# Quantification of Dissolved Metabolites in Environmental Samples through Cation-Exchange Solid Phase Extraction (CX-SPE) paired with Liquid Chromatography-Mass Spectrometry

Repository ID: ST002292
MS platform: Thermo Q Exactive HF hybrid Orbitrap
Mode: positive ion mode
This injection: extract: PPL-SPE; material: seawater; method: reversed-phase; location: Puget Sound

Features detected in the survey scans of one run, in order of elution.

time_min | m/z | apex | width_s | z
5.22 | 147.117 | 1.0e5 | 4 | -
5.22 | 330.228 | 7.9e4 | 5 | -
5.22 | 318.196 | 6.8e4 | 2 | -
5.22 | 229.144 | 2.4e5 | 3 | -
5.22 | 193.123 | 2.1e5 | 4 | -
5.22 | 175.076 | 6.9e4 | 3 | -
5.22 | 414.213 | 6.7e4 | 139 | -
5.23 | 384.202 | 7.9e4 | 129 | -
5.23 | 195.138 | 2.3e5 | 5 | -
5.23 | 276.217 | 1.2e5 | 3 | -
5.23 | 161.565 | 8.5e4 | 3 | -
5.23 | 346.223 | 7.2e4 | 14 | -
5.23 | 177.128 | 6.8e4 | 7 | -
5.24 | 265.180 | 8.3e4 | 4 | -
5.24 | 518.318 | 3.9e5 | 3 | 1
5.24 | 523.274 | 1.1e5 | 4 | -
5.24 | 153.128 | 7.9e4 | 6 | -
5.25 | 179.143 | 9.8e4 | 5 | -
5.25 | 215.165 | 6.8e4 | 5 | -
5.26 | 197.154 | 6.9e4 | 5 | -
5.27 | 362.218 | 9.3e4 | 6 | -
5.28 | 225.149 | 1.2e5 | 5 | -
5.28 | 215.128 | 7.5e4 | 7 | -
5.29 | 244.016 | 6.7e4 | 3 | -
5.29 | 232.155 | 1.8e5 | 34 | -
5.29 | 302.197 | 1.7e5 | 3 | -
5.29 | 184.133 | 1.6e5 | 3 | -
5.29 | 260.186 | 1.4e5 | 6 | -
5.29 | 202.144 | 1.1e5 | 3 | -
5.29 | 339.144 | 1.0e5 | 82 | -
5.29 | 124.041 | 9.9e4 | 7 | -
5.29 | 242.018 | 8.5e4 | 3 | -
5.29 | 155.070 | 7.2e4 | 5 | -
5.29 | 382.223 | 6.8e4 | 48 | -
5.30 | 274.165 | 7.8e4 | 4 | -
5.30 | 321.134 | 6.9e4 | 84 | -
5.30 | 398.218 | 6.8e4 | 111 | -
5.30 | 110.522 | 2.4e5 | 7 | -
5.30 | 286.202 | 1.4e5 | 4 | -
5.30 | 334.186 | 9.3e4 | 6 | -
5.31 | 156.060 | 3.9e5 | 3 | 2
5.31 | 393.155 | 1.0e5 | 85 | -
5.31 | 435.166 | 7.0e4 | 95 | -
5.31 | 139.076 | 1.5e5 | 6 | -
5.31 | 175.076 | 6.5e4 | 9 | -
5.32 | 149.079 | 1.2e5 | 4 | -
5.32 | 176.573 | 9.3e4 | 3 | -
5.33 | 361.140 | 1.2e5 | 2 | -
5.33 | 211.097 | 9.4e4 | 4 | -
5.33 | 247.154 | 6.7e4 | 7 | -
5.33 | 149.060 | 2.9e5 | 4 | -
5.33 | 233.079 | 1.6e5 | 3 | -
5.34 | 360.202 | 2.1e5 | 7 | 1
5.34 | 332.171 | 2.0e5 | 7 | -
5.34 | 147.117 | 1.5e5 | 3 | -
5.34 | 149.133 | 7.5e4 | 3 | -
5.34 | 251.125 | 2.3e5 | 7 | -
5.34 | 229.144 | 1.9e5 | 6 | -
5.35 | 212.144 | 1.4e5 | 4 | -
5.35 | 363.144 | 7.9e4 | 100 | -
5.35 | 437.181 | 7.0e4 | 96 | -
5.35 | 209.108 | 1.3e5 | 52 | -
5.35 | 377.160 | 8.5e4 | 111 | -
5.35 | 262.165 | 7.6e4 | 4 | -
5.36 | 209.118 | 1.0e5 | 3 | -
5.36 | 290.197 | 9.1e4 | 5 | -
5.36 | 163.112 | 6.5e4 | 5 | -
5.37 | 152.098 | 8.5e4 | 2 | -
5.37 | 291.134 | 1.1e5 | 3 | -
5.38 | 213.149 | 9.7e4 | 4 | -
5.39 | 357.236 | 7.3e4 | 3 | -
5.39 | 123.097 | 1.3e5 | 3 | -
5.40 | 246.170 | 1.7e5 | 6 | -
5.40 | 463.230 | 6.8e4 | 2 | -
5.40 | 266.107 | 1.7e5 | 3 | -
5.40 | 335.149 | 8.6e4 | 105 | -
5.41 | 180.175 | 2.9e5 | 3 | 1
5.42 | 163.148 | 1.3e5 | 3 | -
5.42 | 191.164 | 1.3e5 | 4 | -
5.42 | 124.041 | 1.2e5 | 7 | -
5.42 | 213.146 | 9.1e4 | 4 | -
5.43 | 123.117 | 3.4e5 | 5 | -
5.43 | 236.222 | 8.0e4 | 4 | -
5.44 | 146.060 | 3.6e5 | 3 | 1
5.44 | 302.197 | 1.3e5 | 4 | -
5.45 | 281.139 | 9.6e4 | 70 | -
5.47 | 562.344 | 2.0e5 | 3 | 1
5.47 | 396.202 | 7.4e4 | 119 | -
5.48 | 188.564 | 3.4e5 | 10 | -
5.48 | 294.134 | 7.1e4 | 3 | -
5.48 | 237.102 | 1.1e5 | 2 | -
5.49 | 223.133 | 1.1e5 | 4 | -
5.49 | 367.176 | 9.6e4 | 80 | -
5.49 | 258.207 | 8.8e4 | 4 | -
5.50 | 169.086 | 1.8e5 | 4 | -
5.52 | 260.186 | 2.3e5 | 3 | -
5.52 | 105.034 | 6.7e4 | 5 | -
5.52 | 215.128 | 1.7e5 | 3 | -
5.52 | 284.186 | 8.2e4 | 5 | -
5.53 | 188.564 | 3.6e5 | 7 | -
5.53 | 360.202 | 1.7e5 | 3 | -
5.53 | 239.128 | 1.5e5 | 4 | -
5.53 | 332.171 | 1.1e5 | 4 | -
5.53 | 237.110 | 8.0e4 | 3 | -
5.53 | 351.181 | 7.4e4 | 137 | -
5.54 | 167.576 | 6.6e4 | 4 | -
5.54 | 274.202 | 3.5e5 | 4 | 1
5.54 | 251.125 | 1.8e5 | 3 | -
5.54 | 229.144 | 1.3e5 | 4 | -
5.54 | 165.128 | 1.3e5 | 3 | -
5.55 | 428.250 | 8.2e4 | 3 | -
5.56 | 197.117 | 1.4e5 | 5 | -
5.56 | 365.160 | 1.1e5 | 102 | -
5.56 | 143.107 | 7.9e4 | 5 | -
5.58 | 258.149 | 1.3e5 | 66 | -
5.58 | 288.181 | 1.5e5 | 4 | -
5.58 | 253.144 | 6.7e4 | 33 | -
5.59 | 316.212 | 3.6e5 | 3 | 1
5.59 | 207.138 | 7.5e4 | 7 | -
5.59 | 271.154 | 1.6e5 | 3 | -
5.59 | 395.171 | 9.5e4 | 105 | -
5.60 | 209.118 | 1.3e5 | 4 | -
5.60 | 228.139 | 9.6e4 | 53 | -
5.61 | 188.564 | 3.5e5 | 6 | -
5.61 | 245.129 | 1.1e5 | 4 | -
5.61 | 337.165 | 9.2e4 | 101 | -
5.61 | 339.159 | 8.3e4 | 2 | -
5.61 | 296.141 | 6.9e4 | 3 | -
5.62 | 124.041 | 1.1e5 | 20 | -
5.63 | 278.233 | 7.3e4 | 5 | -
5.63 | 383.171 | 8.3e4 | 113 | -
5.64 | 310.223 | 2.3e5 | 5 | -
5.64 | 307.155 | 6.7e4 | 122 | -
5.65 | 315.178 | 3.6e5 | 6 | 1
5.65 | 293.196 | 3.1e5 | 6 | -
5.65 | 158.191 | 2.2e5 | 6 | -
5.65 | 338.254 | 1.3e5 | 6 | -
5.66 | 243.088 | 1.1e5 | 3 | -
5.66 | 177.091 | 9.3e4 | 4 | -
5.67 | 293.139 | 8.3e4 | 10 | -
5.69 | 300.181 | 6.9e4 | 13 | -
5.71 | 229.144 | 2.2e5 | 3 | -
5.71 | 193.123 | 1.6e5 | 13 | -
5.71 | 188.564 | 3.6e5 | 14 | -
5.71 | 251.125 | 2.7e5 | 3 | -
5.71 | 246.170 | 1.4e5 | 7 | -
5.71 | 175.076 | 1.1e5 | 4 | -
5.71 | 279.139 | 7.6e4 | 3 | -
5.71 | 147.117 | 7.1e4 | 5 | -
5.72 | 486.286 | 8.9e4 | 3 | -
5.72 | 453.344 | 2.3e5 | 3 | 1
5.73 | 163.076 | 9.2e4 | 6 | -
5.73 | 201.112 | 9.0e4 | 3 | -
5.73 | 304.212 | 8.6e4 | 5 | -
5.73 | 265.144 | 7.3e4 | 36 | -
5.73 | 278.160 | 9.9e4 | 3 | -
5.73 | 308.207 | 6.6e4 | 3 | -
5.74 | 216.160 | 1.3e5 | 3 | -
5.74 | 349.165 | 8.9e4 | 107 | -
5.75 | 183.138 | 9.5e4 | 4 | -
5.75 | 290.197 | 1.1e5 | 4 | -
5.75 | 209.154 | 1.0e5 | 5 | -
5.75 | 391.176 | 6.7e4 | 101 | -
5.76 | 242.131 | 2.8e5 | 3 | 1
5.76 | 245.139 | 1.0e5 | 3 | -
5.78 | 220.133 | 8.1e4 | 3 | -
5.79 | 123.081 | 1.3e5 | 9 | -
5.80 | 191.164 | 1.2e5 | 4 | -
5.81 | 197.117 | 1.1e5 | 5 | -
5.81 | 193.159 | 8.3e4 | 2 | -
5.81 | 274.238 | 7.7e4 | 3 | -
5.82 | 472.276 | 6.6e4 | 3 | -
5.82 | 153.128 | 3.7e5 | 3 | -
5.82 | 193.120 | 2.9e5 | 3 | -
5.82 | 216.196 | 2.9e5 | 3 | 1
5.82 | 188.165 | 2.5e5 | 3 | -
5.82 | 135.117 | 1.0e5 | 5 | -
5.83 | 165.128 | 1.3e5 | 3 | -
5.83 | 146.073 | 1.1e5 | 3 | -
5.83 | 234.584 | 1.1e5 | 3 | -
5.83 | 246.207 | 9.6e4 | 3 | -
5.84 | 147.117 | 8.3e4 | 3 | -
5.84 | 343.202 | 7.9e4 | 3 | -
5.85 | 124.041 | 1.2e5 | 7 | -
5.85 | 119.086 | 1.1e5 | 6 | -
5.85 | 145.101 | 9.1e4 | 3 | -
5.85 | 216.160 | 4.2e5 | 3 | 1
5.85 | 221.115 | 3.1e5 | 3 | 1
5.85 | 121.102 | 1.8e5 | 4 | -
5.85 | 272.186 | 1.3e5 | 4 | -
5.85 | 278.212 | 1.2e5 | 3 | -
5.86 | 163.112 | 1.4e5 | 3 | -
5.86 | 207.095 | 3.8e5 | 3 | 1
5.86 | 227.128 | 1.3e5 | 4 | -
5.86 | 197.154 | 7.4e4 | 4 | -
5.87 | 213.149 | 8.9e4 | 4 | -
5.88 | 276.217 | 8.4e4 | 3 | -
5.88 | 253.143 | 6.6e4 | 10 | -
5.89 | 284.128 | 1.2e5 | 19 | -
5.89 | 231.159 | 6.6e4 | 4 | -
